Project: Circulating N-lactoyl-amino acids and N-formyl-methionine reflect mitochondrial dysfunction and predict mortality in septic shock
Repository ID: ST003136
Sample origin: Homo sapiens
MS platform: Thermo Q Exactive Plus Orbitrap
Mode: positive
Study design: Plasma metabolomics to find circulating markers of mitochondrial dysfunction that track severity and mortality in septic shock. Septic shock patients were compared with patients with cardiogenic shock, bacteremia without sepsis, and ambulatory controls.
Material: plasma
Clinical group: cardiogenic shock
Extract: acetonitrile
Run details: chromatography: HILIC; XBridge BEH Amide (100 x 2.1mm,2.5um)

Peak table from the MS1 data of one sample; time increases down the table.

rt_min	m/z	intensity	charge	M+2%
6.37	264.090	1.2e5	-	-
6.37	204.123	1.2e5	-	-
6.37	197.053	9.4e4	-	-
6.37	331.111	5.9e4	-	-
6.37	124.024	5.9e4	-	-
6.37	82.052	5.3e4	-	-
6.37	109.076	5.2e4	-	-
6.39	162.112	9.0e5	-	-
6.39	263.124	1.4e5	-	-
6.39	185.032	1.0e5	-	-
6.39	172.096	5.4e4	-	-
6.39	330.098	5.2e4	-	-
6.41	392.116	2.2e5	-	-
6.41	359.124	1.5e5	-	-
6.41	395.117	1.1e5	-	-
6.41	158.916	6.7e4	-	-
6.41	180.898	5.5e4	-	-
6.43	257.074	2.9e5	-	-
6.43	157.074	1.6e5	-	-
6.43	257.062	1.3e5	-	-
6.43	246.079	9.3e4	-	-
6.43	129.139	9.0e4	-	-
6.43	93.045	6.4e4	-	-
6.45	171.096	4.7e5	-	-
6.45	124.087	4.5e5	-	-
6.45	194.033	2.4e5	-	-
6.45	349.110	2.0e5	1	-
6.45	337.153	1.5e5	-	-
6.45	245.113	1.3e5	-	-
6.45	191.066	1.2e5	-	-
6.45	279.056	1.1e5	-	-
6.45	232.129	1.1e5	-	-
6.45	250.892	1.1e5	-	-
6.45	156.071	9.8e4	-	-
6.45	153.158	9.2e4	-	-
6.45	430.161	9.0e4	-	-
6.45	301.038	7.0e4	-	-
6.45	184.920	6.4e4	-	-
6.45	285.119	6.2e4	-	-
6.45	323.020	5.4e4	-	-
6.48	399.127	8.9e4	-	-
6.48	288.004	7.5e4	-	-
6.48	329.030	5.0e4	-	-
6.50	286.916	1.5e5	-	-
6.50	270.885	1.4e5	-	-
6.50	145.097	9.5e4	-	-
6.50	368.002	6.0e4	-	-
6.52	84.044	7.4e5	-	-
6.52	365.203	3.7e5	1	-
6.52	346.020	3.4e5	1	-
6.52	204.913	2.9e5	-	-
6.52	246.923	2.8e5	-	-
6.52	371.187	1.8e5	-	-
6.52	93.065	1.7e5	-	-
6.52	180.087	1.5e5	-	-
6.52	371.223	1.5e5	-	-
6.52	172.172	8.6e4	-	-
6.52	388.854	7.5e4	-	-
6.52	137.071	5.6e4	-	-
6.54	162.112	9.9e5	1	-
6.54	298.052	7.4e5	1	9
6.54	284.870	6.7e5	-	-
6.54	205.118	6.0e5	1	-
6.54	129.066	5.2e5	-	-
6.54	114.066	4.9e5	1	-
6.54	183.965	4.4e5	-	-
6.54	191.102	4.2e5	-	-
6.54	157.061	3.8e5	1	-
6.54	74.096	3.6e5	-	-
6.54	364.171	3.2e5	-	-
6.54	404.819	3.1e5	-	-
6.54	111.055	2.8e5	-	-
6.54	135.096	2.6e5	-	-
6.54	144.934	2.2e5	-	-
6.54	217.082	2.1e5	-	-
6.54	456.998	1.9e5	1	-
6.54	125.071	1.7e5	-	-
6.54	133.061	1.5e5	-	-
6.54	109.060	1.4e5	-	-
6.54	88.039	1.4e5	-	-
6.54	106.050	1.3e5	-	-
6.54	108.056	1.3e5	-	-
6.54	76.076	1.2e5	-	-
6.54	123.055	1.2e5	-	-
6.54	203.103	1.2e5	-	-
6.54	166.916	1.1e5	-	-
6.54	497.094	1.0e5	-	-
6.54	286.103	9.6e4	-	-
6.54	332.145	8.7e4	-	-
6.54	504.781	8.2e4	-	-
6.54	576.947	7.9e4	-	-
6.54	644.717	7.9e4	-	-
6.54	375.187	7.7e4	-	-
6.54	115.050	7.5e4	-	-
6.54	214.032	7.1e4	-	-
6.54	127.087	6.7e4	-	-
6.54	360.149	5.5e4	-	-
6.54	146.081	5.4e4	-	-
6.54	764.667	5.4e4	-	-
6.54	133.074	5.3e4	-	-
6.54	213.087	5.0e4	-	-
6.54	240.099	4.8e4	-	-
6.54	194.102	4.7e4	-	-
6.56	382.837	1.0e6	-	-
6.56	132.066	8.5e5	-	-
6.56	137.983	4.5e5	-	-
6.56	247.092	4.3e5	-	-
6.56	80.049	4.1e5	-	-
6.56	502.786	4.0e5	-	-
6.56	435.016	3.3e5	1	13
6.56	278.862	2.9e5	-	-
6.56	257.932	2.7e5	-	-
6.56	240.906	2.6e5	-	-
6.56	264.884	2.5e5	-	-
6.56	307.113	2.5e5	-	-
6.56	194.118	2.0e5	-	-
6.56	274.092	2.0e5	1	-
6.56	86.060	2.0e5	-	-
6.56	292.102	1.9e5	-	-
6.56	133.028	1.9e5	-	-
6.56	158.912	1.8e5	-	-
6.56	231.097	1.8e5	-	-
6.56	622.735	1.7e5	-	-
6.56	238.092	1.6e5	-	-
6.56	413.034	1.6e5	1	-
6.56	148.060	1.6e5	-	-
6.56	398.811	1.6e5	-	-
6.56	296.105	1.5e5	-	-
6.56	377.881	1.3e5	-	-
6.56	617.780	1.2e5	-	-
6.56	742.684	1.2e5	-	-
6.56	497.830	1.2e5	-	-
6.56	70.065	1.1e5	-	-
6.56	384.832	1.1e5	-	-
6.56	144.982	1.0e5	-	-
6.56	454.155	8.8e4	-	-
6.56	656.200	8.8e4	-	-
6.56	192.050	8.8e4	-	-
6.56	612.824	8.3e4	-	-
6.56	146.045	8.1e4	-	-
6.56	492.875	7.2e4	-	-
6.56	518.760	6.7e4	-	-
6.56	99.067	6.7e4	-	-
6.56	252.977	6.2e4	-	-
6.56	737.729	6.2e4	-	-
6.56	554.966	6.1e4	-	-
6.56	100.039	5.8e4	-	-
6.56	219.097	5.5e4	-	-
6.56	152.071	5.5e4	-	-
6.56	195.088	5.4e4	-	-
6.56	89.035	5.1e4	-	-
6.56	101.035	4.9e4	-	-
6.58	171.076	1.7e5	-	-
6.58	524.768	1.6e5	-	-
6.58	309.129	1.1e5	-	-
6.58	96.044	8.3e4	-	-
6.58	420.792	6.3e4	-	-
6.58	305.098	6.2e4	-	-
6.58	363.223	5.6e4	-	-
6.58	235.021	5.5e4	-	-
6.60	306.852	3.5e5	-	-
6.60	75.055	2.8e5	-	-
6.60	180.894	2.0e5	-	-
6.60	100.112	1.9e5	-	-
6.60	426.801	1.4e5	-	-
6.60	90.055	1.2e5	-	-
6.60	300.844	8.9e4	-	-
6.60	128.071	7.4e4	-	-
6.60	346.844	7.2e4	-	-
6.60	350.156	7.0e4	-	-
6.60	230.116	5.5e4	-	-
6.60	136.076	5.5e4	-	-
6.60	322.825	5.2e4	-	-
6.60	126.055	4.9e4	-	-
6.60	120.056	4.7e4	-	-
6.62	122.081	5.9e5	-	-
6.64	241.129	5.1e5	-	-
6.64	318.129	2.5e5	-	-
6.64	286.140	2.3e5	-	-
6.64	204.110	1.2e5	-	-
6.64	233.113	1.1e5	-	-
6.64	112.051	5.6e4	-	-
6.66	351.158	1.1e6	-	-
6.66	127.050	2.4e5	-	-
6.66	101.071	2.3e5	-	-
6.66	72.081	1.3e5	-	-
6.66	130.069	9.0e4	-	-
6.68	143.081	6.6e5	-	-
6.68	88.039	4.6e5	-	-
6.68	78.768	3.0e5	-	-
6.68	607.156	2.4e5	-	-
6.68	351.012	2.1e5	-	-
6.68	145.097	1.7e5	-	-
6.68	124.037	1.5e5	-	-
6.68	203.102	1.4e5	-	-
6.70	645.117	9.6e5	-	-
6.70	351.149	9.5e5	-	-
6.70	915.225	8.1e5	1	-
6.70	146.044	3.6e5	-	-
6.70	236.089	2.7e5	-	-
